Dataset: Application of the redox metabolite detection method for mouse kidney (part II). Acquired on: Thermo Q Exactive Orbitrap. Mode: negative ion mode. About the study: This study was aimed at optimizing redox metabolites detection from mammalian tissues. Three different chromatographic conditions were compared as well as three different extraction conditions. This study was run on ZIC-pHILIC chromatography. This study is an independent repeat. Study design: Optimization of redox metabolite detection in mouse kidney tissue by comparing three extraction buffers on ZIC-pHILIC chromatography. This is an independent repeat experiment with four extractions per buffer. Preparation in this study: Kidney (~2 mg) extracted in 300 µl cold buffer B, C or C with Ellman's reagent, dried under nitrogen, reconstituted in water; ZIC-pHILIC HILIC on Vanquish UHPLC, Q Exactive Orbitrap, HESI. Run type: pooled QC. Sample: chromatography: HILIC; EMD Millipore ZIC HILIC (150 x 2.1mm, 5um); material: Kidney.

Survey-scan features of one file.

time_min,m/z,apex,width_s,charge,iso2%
9.28,286.978,2.1e5,6,-,-
9.28,108.020,2.0e5,25,-,-
9.28,305.051,1.9e5,12,-,-
9.28,226.048,1.8e5,4,-,-
9.28,273.000,1.8e5,8,-,-
9.28,146.059,1.7e5,7,-,-
9.28,476.093,1.7e5,3,-,-
9.28,298.023,1.7e5,4,-,-
9.28,378.073,1.7e5,8,-,-
9.28,665.071,1.5e5,7,-,-
9.28,73.681,1.3e5,9,-,-
9.28,127.006,1.3e5,6,-,-
9.28,395.064,1.2e5,3,-,-
9.28,487.200,9.9e4,4,-,-
9.28,311.061,9.6e4,4,-,-
9.28,371.066,9.2e4,4,-,-
9.28,340.560,9.0e4,6,-,-
9.28,319.048,9.0e4,6,-,-
9.28,520.035,8.5e4,3,-,-
9.31,73.568,3.7e5,15,-,-
9.31,684.087,1.9e5,15,-,-
9.31,465.028,1.9e5,12,-,-
9.31,261.073,1.4e5,7,-,-
9.33,379.069,4.9e5,12,1,-
9.33,244.985,2.1e5,55,-,-
9.33,299.100,1.8e5,12,-,-
9.33,387.067,1.3e5,6,-,-
9.33,337.996,1.0e5,26,-,-
9.33,250.153,1.0e5,4,-,-
9.33,241.144,1.0e5,7,-,-
9.33,325.054,8.1e4,4,-,-
9.36,188.056,6.5e5,13,-,-
9.36,558.065,1.9e5,12,1,-
9.36,194.082,1.1e5,6,-,-
9.36,265.083,1.0e5,9,-,-
9.36,112.999,8.9e4,25,-,-
9.36,197.055,8.8e4,10,-,-
9.36,341.073,8.4e4,7,-,-
9.38,188.104,2.0e5,10,-,-
9.38,478.069,1.6e5,14,-,-
9.38,275.125,1.6e5,11,-,-
9.38,107.934,1.2e5,43,-,-
9.38,106.996,9.2e4,12,-,-
9.38,180.989,9.1e4,10,-,-
9.38,204.051,8.9e4,6,-,-
9.40,340.126,1.7e5,13,-,-
9.41,100.986,9.0e5,61,-,-
9.41,187.109,4.1e5,15,-,-
9.41,341.109,2.7e5,12,-,-
9.41,105.936,2.6e5,82,-,-
9.41,682.132,1.3e5,18,1,-
9.41,145.123,9.8e4,22,-,-
9.41,228.205,9.4e4,10,-,-
9.41,297.883,8.7e4,10,-,-
9.43,272.089,8.9e5,40,-,-
9.43,231.098,3.9e5,12,-,-
9.43,535.027,1.8e5,19,1,20
9.43,458.902,1.7e5,16,1,49
9.43,358.128,1.3e5,4,-,-
9.43,322.078,1.1e5,14,-,-
9.43,299.136,1.0e5,15,-,-
9.43,309.046,1.0e5,14,-,-
9.43,340.561,7.9e4,6,2,-
9.46,251.052,3.1e5,35,-,-
9.46,96.977,2.6e5,80,-,-
9.46,295.885,1.3e5,10,-,-
9.46,130.999,1.2e5,18,-,-
9.46,306.083,1.1e5,10,-,-
9.46,529.085,8.5e4,7,-,-
9.46,232.946,8.3e4,9,-,-
9.48,116.959,1.7e5,47,-,-
9.48,223.109,1.5e5,10,-,-
9.48,153.992,1.4e5,35,-,-
9.48,370.137,1.0e5,12,-,-
9.48,125.900,1.0e5,7,-,-
9.48,256.939,9.2e4,10,-,-
9.51,110.985,9.3e5,4,-,-
9.51,274.950,6.2e5,19,-,-
9.51,337.041,4.9e5,65,-,-
9.51,217.083,4.3e5,15,-,-
9.51,278.998,2.8e5,30,-,-
9.51,321.046,2.5e5,17,-,-
9.51,366.068,1.8e5,19,-,-
9.51,286.060,1.5e5,18,-,-
9.51,267.098,1.3e5,10,-,-
9.51,226.996,1.1e5,8,-,-
9.51,185.969,1.1e5,15,-,-
9.51,380.062,9.9e4,14,-,-
9.51,122.968,9.2e4,13,-,-
9.51,249.171,9.1e4,4,-,-
9.53,78.959,4.8e5,6,-,-
9.53,344.060,3.0e5,7,1,-
9.53,293.042,2.8e5,6,-,-
9.53,241.217,2.6e5,101,-,-
9.53,208.020,1.6e5,9,-,-
9.53,325.097,1.5e5,10,-,-
9.53,152.981,1.2e5,15,-,-
9.53,497.163,1.2e5,13,1,-
9.53,213.143,9.2e4,13,-,-
9.53,315.025,8.3e4,4,-,-
9.55,286.003,9.7e4,10,-,-
9.55,153.997,8.2e5,9,-,-
9.55,353.054,4.8e5,18,-,-
9.55,382.101,2.5e5,11,1,-
9.55,426.937,2.3e5,3,-,-
9.55,166.054,1.8e5,119,-,-
9.55,364.992,1.5e5,3,-,-
9.55,350.073,1.4e5,13,-,-
9.55,254.015,1.3e5,19,-,-
9.55,177.040,1.3e5,15,-,-
9.55,200.056,1.1e5,13,-,-
9.55,366.042,1.1e5,8,-,-
9.55,226.103,1.1e5,3,-,-
9.55,291.953,8.7e4,6,-,-
9.55,137.941,8.0e4,6,-,-
9.58,321.130,9.3e5,16,1,-
9.58,146.039,5.2e5,7,-,-
9.58,261.109,4.8e5,15,-,-
9.58,131.035,4.5e5,16,-,-
9.58,146.037,2.1e5,13,-,-
9.58,186.026,2.0e5,9,-,-
9.58,360.055,1.5e5,10,-,-
9.58,199.000,1.1e5,7,-,-
9.58,149.097,9.0e4,7,-,-
9.58,465.046,8.3e4,7,-,-
9.60,225.099,9.3e5,11,-,-
9.60,280.020,4.0e5,10,-,-
9.60,146.018,2.6e5,19,-,-
9.60,331.046,2.2e5,11,-,-
9.60,103.999,1.9e5,61,-,-
9.60,353.037,1.2e5,10,-,-
9.60,523.098,9.7e4,7,-,-
9.60,250.019,9.3e4,7,-,-
9.60,302.002,9.2e4,7,-,-
9.60,415.146,8.7e4,13,-,-
9.63,78.959,8.5e5,6,-,-
9.63,146.040,7.9e5,7,-,-
9.63,333.068,6.4e5,43,-,-
9.63,147.043,5.2e5,13,-,-
9.63,337.063,4.7e5,10,-,-
9.63,127.999,2.3e5,54,-,-
9.63,292.067,2.0e5,12,-,-
9.63,348.023,2.0e5,7,-,-
9.63,277.056,1.8e5,18,-,-
9.63,323.062,1.8e5,11,-,-
9.63,232.082,1.5e5,12,-,-
9.63,384.087,1.4e5,8,-,-
9.63,303.012,1.3e5,10,-,-
9.63,145.998,1.2e5,7,-,-
9.63,185.155,1.2e5,21,-,-
9.63,118.998,1.1e5,9,-,-
9.63,372.971,1.1e5,6,-,-
9.63,403.149,9.2e4,12,-,-
9.63,395.969,8.8e4,4,-,-
9.65,426.065,5.0e5,15,1,18
9.65,258.038,2.8e5,9,-,-
9.65,264.109,2.0e5,13,-,-
9.65,279.939,1.4e5,15,-,-
9.65,499.070,8.3e4,10,-,-
9.65,390.081,7.2e5,7,1,-
9.65,152.060,4.3e5,12,-,-
9.65,335.074,3.5e5,10,1,-
9.65,130.051,3.0e5,16,-,-
9.65,201.981,2.9e5,12,-,-
9.65,285.002,2.9e5,9,-,-
9.65,405.066,2.6e5,6,-,-
9.65,184.002,2.5e5,15,-,-
9.65,202.003,2.4e5,19,-,-
9.65,326.073,2.3e5,9,-,-
9.65,355.052,1.8e5,22,-,-
9.65,206.031,1.7e5,37,-,-
9.65,166.029,1.6e5,15,-,-
9.65,188.963,1.5e5,13,-,-
9.65,557.081,1.3e5,15,-,-
9.65,297.153,1.0e5,12,-,-
9.65,247.046,9.3e4,4,-,-
9.65,388.014,9.0e4,9,-,-
9.65,353.028,8.7e4,10,-,-
9.65,536.186,8.4e4,9,-,-
9.65,201.113,8.3e4,9,-,-
9.65,361.046,8.1e4,10,-,-
9.65,561.086,8.1e4,12,-,-
9.68,245.971,7.8e5,10,-,-
9.68,104.035,7.7e5,16,-,-
9.68,183.971,7.2e5,12,-,-
9.68,451.087,4.7e5,9,1,-
9.68,546.127,3.6e5,12,1,-
9.68,210.911,2.0e5,7,-,-
9.68,158.127,1.8e5,95,-,-
9.68,142.999,1.7e5,22,-,-
9.68,330.131,1.6e5,11,1,-
9.68,169.031,1.4e5,16,-,-
9.68,224.083,1.4e5,22,-,-
9.68,290.052,1.3e5,7,-,-
9.68,304.115,1.2e5,5,-,-
9.68,568.111,1.2e5,11,-,-
9.68,561.113,1.2e5,9,-,-
9.68,118.041,1.1e5,22,-,-
9.68,399.059,1.1e5,4,-,-
9.68,319.078,1.0e5,16,-,-
9.68,318.022,9.7e4,9,-,-
9.68,390.982,9.6e4,17,-,-
9.68,388.066,9.6e4,16,-,-
9.68,273.942,9.5e4,4,-,-
9.68,424.033,9.2e4,6,-,-
9.70,313.004,1.5e5,25,-,-
9.70,216.052,6.6e5,16,-,-
9.70,320.062,4.9e5,15,-,-
9.70,560.082,4.7e5,10,-,-
9.70,361.102,3.5e5,9,1,-
9.70,194.906,2.6e5,34,-,-
9.70,522.170,2.5e5,10,-,-
9.70,313.974,2.3e5,10,-,-
9.70,224.023,2.2e5,11,-,-
9.70,103.059,1.9e5,15,-,-
9.70,149.034,1.9e5,7,-,-
9.70,237.124,1.7e5,25,-,-
9.70,100.934,1.6e5,7,-,-
9.70,135.945,1.6e5,22,-,-
9.70,276.072,1.5e5,9,-,-
9.70,279.536,1.3e5,6,-,-
9.70,136.033,1.3e5,19,-,-
9.70,143.035,1.3e5,19,-,-
9.70,408.079,1.1e5,10,-,-
9.70,430.997,1.1e5,6,-,-
9.70,440.154,9.8e4,9,-,-
9.70,334.076,9.7e4,7,-,-
9.70,488.162,9.3e4,7,-,-
9.70,338.045,8.7e4,4,-,-
9.70,227.960,8.3e4,9,-,-
9.70,119.050,8.3e4,16,-,-
9.70,666.144,8.2e4,6,-,-
9.70,499.141,8.0e4,7,-,-
9.73,329.112,6.4e5,8,-,-
9.73,116.046,6.2e5,18,-,-
9.73,423.030,4.8e5,13,-,-
9.73,218.067,2.0e5,16,-,-
9.73,308.118,1.8e5,13,-,-
9.73,313.057,1.5e5,4,-,-
9.73,185.082,1.2e5,28,-,-
9.73,91.040,1.0e5,12,-,-
9.73,335.003,9.5e4,7,-,-
9.73,100.040,9.4e4,6,-,-
9.73,137.024,8.5e4,7,-,-
9.75,267.072,1.3e5,9,-,-
9.75,301.065,4.8e5,10,1,-
9.75,260.089,3.4e5,12,-,-
9.75,525.037,3.1e5,14,-,-
9.75,93.035,2.8e5,152,-,-
9.75,435.078,2.3e5,15,1,-
9.75,380.047,2.1e5,22,-,-
9.75,406.076,2.0e5,11,-,-
9.75,344.075,1.8e5,11,-,-
9.75,627.124,1.7e5,9,-,-
9.75,111.000,1.6e5,19,-,-
9.75,283.105,1.5e5,11,-,-
9.75,183.103,1.5e5,26,-,-
9.75,326.041,1.4e5,13,-,-
9.75,185.155,1.3e5,7,-,-
9.75,389.012,1.2e5,12,-,-
9.75,130.993,1.0e5,9,-,-
9.75,140.012,9.7e4,12,-,-
9.75,223.028,9.4e4,7,-,-
9.75,498.043,8.9e4,12,-,-
9.75,227.129,8.4e4,4,-,-
9.75,270.006,8.2e4,7,-,-
9.75,294.052,7.9e4,3,-,-
9.78,394.965,7.8e5,3,-,-
9.78,236.030,6.5e5,14,1,-
9.78,161.046,5.3e5,18,-,-
9.78,132.025,3.2e5,6,-,-
9.78,231.955,2.3e5,12,-,-
9.78,297.912,1.9e5,9,-,-
9.78,215.046,1.9e5,12,-,-
9.78,718.115,1.9e5,10,-,-
9.78,347.086,1.7e5,11,-,-
9.78,612.173,1.6e5,9,-,-
9.78,142.051,1.6e5,15,-,-
9.78,308.062,1.6e5,7,-,-
9.78,194.013,1.3e5,9,-,-
9.78,204.999,1.2e5,13,-,-
9.78,351.094,9.8e4,9,-,-
9.78,145.123,9.2e4,7,-,-
9.78,249.170,8.9e4,4,-,-
9.78,152.996,8.5e4,9,-,-
9.78,244.939,8.4e4,7,-,-
9.78,261.073,8.3e4,9,-,-
9.78,580.047,8.1e4,15,-,-
9.78,278.998,7.9e4,3,-,-
9.78,371.066,7.9e4,4,-,-
9.80,397.115,7.6e5,10,-,-
9.80,369.068,3.8e5,10,-,-
9.80,324.057,2.7e5,10,-,-
9.80,156.030,2.3e5,16,-,-
9.80,278.052,1.9e5,4,-,-
9.80,154.027,1.9e5,13,-,-
9.80,144.975,1.7e5,94,-,-
9.80,247.093,1.5e5,14,-,-
9.80,132.037,1.4e5,10,-,-
9.80,248.518,1.3e5,7,-,-
9.80,299.113,1.0e5,9,-,-
9.80,143.976,1.0e5,13,-,-
9.80,365.557,9.7e4,13,-,-
9.80,169.123,9.6e4,7,-,-
9.80,200.174,9.1e4,10,-,-
9.80,526.039,8.0e4,15,-,-
9.80,98.025,7.9e4,7,-,-
9.82,122.985,7.7e5,13,-,-
9.82,287.049,4.3e5,10,1,-
9.82,137.041,3.6e5,13,-,-
9.82,250.093,1.8e5,13,-,-
9.82,318.060,1.7e5,7,-,-
9.82,252.021,1.6e5,3,-,-
9.82,269.089,1.6e5,12,-,-
9.82,280.035,1.3e5,7,-,-
9.82,398.119,1.2e5,9,-,-
9.82,435.545,1.1e5,12,-,-
9.82,284.039,1.1e5,4,-,-
9.82,572.574,1.0e5,6,2,-
9.82,530.152,9.8e4,7,-,-
9.82,284.268,9.1e4,4,-,-
9.82,99.045,8.7e4,6,-,-
9.82,112.999,8.2e4,7,-,-
9.82,312.057,8.0e4,13,-,-
9.84,686.124,3.2e5,11,-,-
9.84,397.130,1.5e5,12,-,-
9.85,88.040,7.8e5,15,-,-
9.85,278.528,5.5e5,12,2,-
9.85,315.096,5.3e5,10,1,-
9.85,152.012,4.4e5,12,-,-
9.85,114.020,3.9e5,16,-,-
9.85,963.092,2.5e5,13,1,-
9.85,371.047,2.4e5,17,-,-
9.85,207.956,2.4e5,16,-,-
9.85,279.233,2.3e5,7,-,-
9.85,167.035,2.3e5,12,-,-
9.85,343.091,2.3e5,10,-,-
9.85,133.027,2.2e5,13,-,-
9.85,95.962,2.1e5,15,-,-
9.85,168.043,2.0e5,15,-,-
9.85,492.025,1.2e5,10,2,-
9.85,327.680,1.2e5,9,3,-
9.85,143.916,1.0e5,23,-,-
9.85,331.126,9.2e4,12,-,-
9.85,569.129,8.8e4,9,-,-
9.85,221.182,8.5e4,7,-,-
9.87,317.028,1.2e5,9,-,-
9.87,134.047,9.3e5,20,-,-
9.87,89.024,7.8e5,103,-,-
9.87,354.073,6.9e5,9,-,-
9.87,300.049,6.0e5,20,1,-
9.87,160.062,5.7e5,12,-,-
9.87,205.960,5.4e5,16,-,-
9.87,174.088,4.6e5,15,-,-
9.87,172.958,4.4e5,6,-,-
9.87,131.083,3.8e5,12,-,-
9.87,217.083,2.6e5,12,-,-
9.87,337.078,2.3e5,7,-,-
9.87,170.998,2.0e5,7,-,-
9.87,675.072,2.0e5,10,1,-
9.87,320.988,1.9e5,6,-,-
9.87,229.959,1.7e5,19,-,-
9.87,248.984,1.7e5,9,-,-
9.87,187.988,1.3e5,12,-,-
9.87,135.045,1.2e5,9,-,-
9.87,182.964,1.2e5,87,-,-
9.87,251.078,1.2e5,9,-,-
9.87,390.548,1.1e5,13,2,-
9.87,247.039,1.1e5,20,-,-
9.87,392.527,9.8e4,9,-,-
9.87,408.059,9.1e4,4,-,-
9.87,122.991,9.0e4,16,-,-
9.87,123.993,8.7e4,7,-,-
9.87,346.040,8.3e4,12,-,-
9.87,260.023,8.2e4,15,-,-
9.87,322.983,7.9e4,6,-,-
9.89,229.028,2.1e5,14,-,-
9.90,290.099,6.9e5,12,1,-
9.90,326.026,3.0e5,10,1,-
9.90,482.540,1.9e5,13,-,-
9.90,227.071,1.4e5,4,-,-
9.90,487.110,1.4e5,6,1,-
9.90,546.099,1.1e5,8,-,-
9.90,226.049,9.3e4,10,-,-
9.90,497.225,8.7e4,12,-,-
9.90,272.054,8.5e4,12,-,-
9.90,122.036,8.4e4,7,-,-
9.92,257.125,2.4e5,12,-,-
9.92,364.037,7.4e5,13,1,7
9.92,426.955,1.9e5,36,-,-
9.92,203.050,1.8e5,15,-,-
9.92,578.960,1.8e5,25,-,-
9.92,271.931,1.4e5,10,-,-
9.92,326.111,9.8e4,13,-,-
9.95,192.988,5.0e5,15,-,-
9.95,374.086,1.7e5,12,-,-
9.95,365.002,1.7e5,10,-,-
9.95,371.020,1.4e5,11,-,-
9.95,526.085,1.3e5,7,-,-
9.95,447.991,1.3e5,11,-,-
